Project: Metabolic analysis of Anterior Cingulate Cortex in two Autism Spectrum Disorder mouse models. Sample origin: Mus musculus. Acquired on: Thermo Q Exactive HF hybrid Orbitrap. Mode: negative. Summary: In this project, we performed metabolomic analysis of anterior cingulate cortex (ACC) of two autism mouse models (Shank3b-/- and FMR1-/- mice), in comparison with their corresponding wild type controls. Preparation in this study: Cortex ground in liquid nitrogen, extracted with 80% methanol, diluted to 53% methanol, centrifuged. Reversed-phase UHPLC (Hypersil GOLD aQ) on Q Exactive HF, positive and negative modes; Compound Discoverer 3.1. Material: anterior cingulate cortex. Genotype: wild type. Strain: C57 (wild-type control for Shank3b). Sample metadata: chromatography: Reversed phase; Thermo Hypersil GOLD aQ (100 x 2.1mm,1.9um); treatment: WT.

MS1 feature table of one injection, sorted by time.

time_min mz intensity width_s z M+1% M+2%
14.06 287.223 6.9e5 4 - - -
14.06 323.260 2.5e5 12 - - -
14.06 664.067 1.2e5 5 - - -
14.06 235.171 1.0e5 5 - - -
14.07 301.167 1.2e6 5 1 14 -
14.07 321.221 7.1e5 4 - - -
14.07 361.188 3.4e5 5 - - -
14.09 321.211 5.1e5 5 - - -
14.09 360.222 4.6e5 4 - - -
14.09 325.275 3.1e5 11 - - -
14.09 384.276 1.7e5 4 - - -
14.09 129.021 1.3e5 113 - - -
14.09 382.080 1.1e5 9 - - -
14.09 826.562 1.0e5 34 - - -
14.10 541.179 6.1e5 4 - - -
14.10 345.244 2.4e5 5 - - -
14.10 419.123 2.2e5 6 - - -
14.10 856.573 1.7e5 32 - - -
14.10 526.316 1.6e5 4 - - -
14.12 319.196 1.0e6 5 - - -
14.12 322.276 1.7e5 7 - - -
14.12 367.286 1.6e5 5 - - -
14.12 338.189 1.2e5 20 - - -
14.12 324.292 1.1e5 8 - - -
14.13 384.313 4.4e5 10 - - -
14.13 331.250 3.7e5 4 - - -
14.13 585.206 2.9e5 4 - - -
14.13 382.296 1.5e5 9 - - -
14.13 444.068 1.4e5 46 - - -
14.13 843.588 1.3e5 27 - - -
14.15 319.229 5.4e5 5 - - -
14.15 381.355 3.9e5 10 - - -
14.15 629.232 2.2e5 4 - - -
14.15 115.925 1.9e5 8 - - -
14.16 283.228 8.1e5 7 1 17 -
14.16 481.259 6.9e5 5 - - -
14.16 119.925 2.1e5 132 - - -
14.16 532.258 1.1e5 16 - - -
14.16 534.133 1.1e5 28 - - -
14.18 617.359 1.1e6 5 1 34 -
14.18 387.148 6.9e5 39 - - -
14.18 381.192 6.7e5 40 - - -
14.18 443.066 3.2e5 53 - - -
14.20 299.260 7.2e5 5 1 20 -
14.20 661.386 5.2e5 4 - - -
14.20 705.413 3.3e5 4 - - -
14.20 498.264 2.0e5 5 - - -
14.20 115.916 1.9e5 16 - - -
14.20 381.251 1.8e5 34 - - -
14.21 423.116 1.1e6 6 1 20 -
14.21 407.188 7.1e5 6 1 28 -
14.21 532.278 6.0e5 4 - - -
14.21 890.594 3.8e5 53 - - -
14.21 673.359 2.9e5 4 - - -
14.21 617.429 2.5e5 4 - - -
14.21 522.264 2.4e5 4 - - -
14.21 647.386 2.3e5 4 - - -
14.21 501.148 2.3e5 4 - - -
14.21 165.041 2.1e5 4 - - -
14.21 502.146 2.0e5 5 - - -
14.21 116.952 1.6e5 22 - - -
14.21 377.233 1.6e5 10 - - -
14.21 550.147 1.2e5 11 - - -
14.21 341.146 1.2e5 12 - - -
14.23 115.923 3.8e5 11 - - -
14.23 395.154 3.2e5 5 - - -
14.23 441.106 2.8e5 6 - - -
14.23 257.213 2.4e5 13 - - -
14.24 643.291 1.2e6 4 1 36 -
14.24 526.316 1.1e6 6 1 29 -
14.24 534.163 3.2e5 4 - - -
14.24 397.236 2.0e5 6 - - -
14.24 381.260 1.5e5 7 - - -
14.24 536.238 1.1e5 14 - - -
14.26 790.563 1.1e6 50 1 50 -
14.26 337.186 6.1e5 17 - - -
14.26 658.420 6.0e5 5 - - -
14.26 381.160 3.4e5 39 - - -
14.26 701.293 3.3e5 4 - - -
14.26 452.280 2.8e5 6 - - -
14.26 490.126 1.8e5 22 - - -
14.26 492.123 1.8e5 18 - - -
14.26 162.940 1.4e5 127 - - -
14.26 493.119 1.1e5 26 - - -
14.27 142.068 1.1e6 5 - - -
14.27 481.237 8.3e5 6 1 27 -
14.27 668.195 7.2e5 5 1 49 -
14.27 568.025 6.7e5 5 - - -
14.27 152.996 4.9e5 6 - - -
14.27 1137.546 4.8e5 4 1 77 -
14.27 568.501 4.5e5 5 - - -
14.27 142.071 4.4e5 5 - - -
14.27 624.189 4.2e5 4 - - -
14.27 625.188 3.9e5 5 - - -
14.27 142.319 3.3e5 5 - - -
14.27 102.560 3.3e5 4 - - -
14.27 154.823 3.1e5 4 - - -
14.27 430.159 2.7e5 31 - - -
14.27 894.463 2.6e5 6 - - -
14.27 142.322 1.6e5 4 - - -
14.27 504.142 1.4e5 20 - - -
14.27 420.244 1.2e5 35 - - -
14.29 386.238 1.2e6 5 1 20 -
14.29 345.211 9.4e5 5 - - -
14.29 842.585 5.6e5 53 - - -
14.29 293.213 4.5e5 8 - - -
14.29 441.181 2.6e5 24 - - -
14.29 324.193 2.5e5 35 - - -
14.29 388.149 1.9e5 28 - - -
14.29 246.941 1.2e5 9 - - -
14.29 507.135 1.2e5 4 - - -
14.30 299.260 9.6e5 5 - - -
14.30 309.205 9.1e5 5 - - -
14.30 327.127 6.1e5 5 - - -
14.30 333.227 5.2e5 5 - - -
14.30 431.155 4.9e5 33 1 38 -
14.30 563.418 4.4e5 4 - - -
14.30 623.418 4.2e5 5 - - -
14.30 404.163 4.1e5 5 - - -
14.30 403.164 4.1e5 4 - - -
14.30 401.144 4.0e5 4 - - -
14.30 595.290 3.9e5 4 - - -
14.30 115.926 3.4e5 9 - - -
14.30 627.381 3.0e5 6 - - -
14.30 487.255 2.5e5 30 - - -
14.30 537.235 1.4e5 27 - - -
14.30 868.690 1.1e5 11 - - -
14.32 354.245 4.9e5 5 - - -
14.32 409.246 4.2e5 35 - - -
14.32 769.380 2.6e5 4 - - -
14.32 321.244 2.5e5 7 - - -
14.32 749.534 2.1e5 19 - - -
14.32 797.535 1.9e5 17 - - -
14.32 375.237 1.8e5 20 - - -
14.32 462.255 1.4e5 10 - - -
14.32 173.028 1.1e5 6 - - -
14.33 450.264 1.1e6 6 - - -
14.33 599.419 4.7e5 6 1 45 -
14.33 489.248 2.7e5 32 - - -
14.33 459.138 2.2e5 28 - - -
14.33 386.152 2.2e5 26 - - -
14.33 377.143 1.8e5 4 - - -
14.35 507.274 9.8e5 5 - - -
14.35 269.213 8.7e5 5 - - -
14.35 381.356 4.4e5 9 - - -
14.35 680.343 1.7e5 5 - - -
14.35 193.016 1.5e5 12 - - -
14.36 449.328 5.9e5 4 - - -
14.36 383.292 5.6e5 5 - - -
14.36 748.531 4.0e5 22 - - -
14.36 509.133 2.4e5 36 - - -
14.36 736.263 2.2e5 6 1 59 71
14.38 289.219 4.6e5 9 - - -
14.38 371.067 1.8e5 4 - - -
14.40 578.328 5.9e5 5 1 48 -
14.40 444.244 3.9e5 36 - - -
14.40 478.295 3.9e5 6 - - -
14.40 403.196 2.7e5 13 - - -
14.40 445.174 1.6e5 6 - - -
14.40 439.237 1.3e5 23 - - -
14.40 763.327 1.2e5 6 - - -
14.41 388.287 1.0e6 5 - - -
14.41 435.134 7.9e5 21 - - -
14.41 381.343 5.3e5 7 - - -
14.41 381.243 4.3e5 41 - - -
14.41 488.251 3.8e5 25 - - -
14.41 619.445 2.8e5 5 - - -
14.41 452.279 2.7e5 5 - - -
14.41 431.318 2.5e5 6 - - -
14.41 381.251 2.0e5 6 - - -
14.41 115.926 2.0e5 8 - - -
14.41 535.130 1.5e5 40 - - -
14.41 245.195 1.4e5 19 - - -
14.41 238.038 1.2e5 7 - - -
14.43 311.206 4.3e5 4 - - -
14.43 641.219 4.2e5 4 - - -
14.43 819.597 4.0e5 28 - - -
14.43 305.216 4.0e5 18 - - -
14.43 115.944 3.9e5 10 - - -
14.43 397.170 3.0e5 5 - - -
14.43 415.183 2.8e5 22 - - -
14.43 341.251 2.2e5 4 - - -
14.43 472.212 1.7e5 37 - - -
14.43 720.375 1.4e5 4 - - -
14.44 606.283 9.8e5 5 1 30 -
14.44 358.246 7.2e5 4 - - -
14.44 131.073 5.1e5 5 - - -
14.44 430.179 4.4e5 4 - - -
14.44 131.321 3.9e5 6 - - -
14.44 924.457 3.8e5 5 - - -
14.44 154.948 3.7e5 11 - - -
14.44 434.208 3.2e5 14 - - -
14.44 392.235 3.0e5 13 - - -
14.44 653.302 3.0e5 3 - - -
14.44 792.573 2.6e5 37 - - -
14.44 549.146 2.5e5 22 - - -
14.44 474.209 2.4e5 16 - - -
14.44 640.221 2.1e5 3 - - -
14.44 724.521 2.0e5 12 - - -
14.44 478.145 1.7e5 15 - - -
